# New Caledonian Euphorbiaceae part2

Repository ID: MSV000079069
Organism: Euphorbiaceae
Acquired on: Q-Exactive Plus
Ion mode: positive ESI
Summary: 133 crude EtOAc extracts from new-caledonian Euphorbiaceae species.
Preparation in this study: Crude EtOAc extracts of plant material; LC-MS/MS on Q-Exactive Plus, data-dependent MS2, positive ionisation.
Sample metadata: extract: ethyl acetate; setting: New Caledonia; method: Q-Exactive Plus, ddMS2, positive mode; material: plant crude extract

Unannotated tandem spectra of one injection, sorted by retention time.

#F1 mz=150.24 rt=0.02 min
64.1567 22
64.1603 100
65.4100 8
84.5768 8
96.9439 8
122.0320 39

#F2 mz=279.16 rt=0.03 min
57.9851 3
101.9753 4
110.1427 3
149.0235 100
219.0569 5

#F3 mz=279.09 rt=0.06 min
61.7296 4
65.0878 23
66.2004 5
100.2959 4
149.0234 100
279.0926 27

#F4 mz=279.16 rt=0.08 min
57.0706 4
103.1134 5
129.1136 4
149.0233 100
150.0266 4
267.2462 4

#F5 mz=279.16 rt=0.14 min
53.8596 4
60.8536 3
65.4429 9
65.4463 10
68.3136 4
103.7179 4
132.1895 4
149.0233 100
200.4996 4

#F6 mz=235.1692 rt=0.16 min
51.0238 27
179.1087 33
224.1178 26
235.1685 100

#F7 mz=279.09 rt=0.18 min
57.0705 9
71.0860 6
124.9288 5
149.0232 100
279.0924 29

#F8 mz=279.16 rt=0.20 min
57.0706 8
141.9927 5
149.0234 100
168.9821 5
219.0549 6
234.8029 6

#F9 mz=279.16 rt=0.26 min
60.8977 5
94.0737 4
149.0233 100
171.1263 5

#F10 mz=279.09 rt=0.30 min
51.3055 5
56.4261 4
58.3661 4
62.5541 4
64.5932 38
149.0234 100
279.0933 22

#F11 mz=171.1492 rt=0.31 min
72.0449 82
83.0860 9
89.0715 100
171.1488 79

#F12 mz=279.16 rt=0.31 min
57.0706 6
113.8817 5
149.0233 100
201.0456 6
213.0806 5
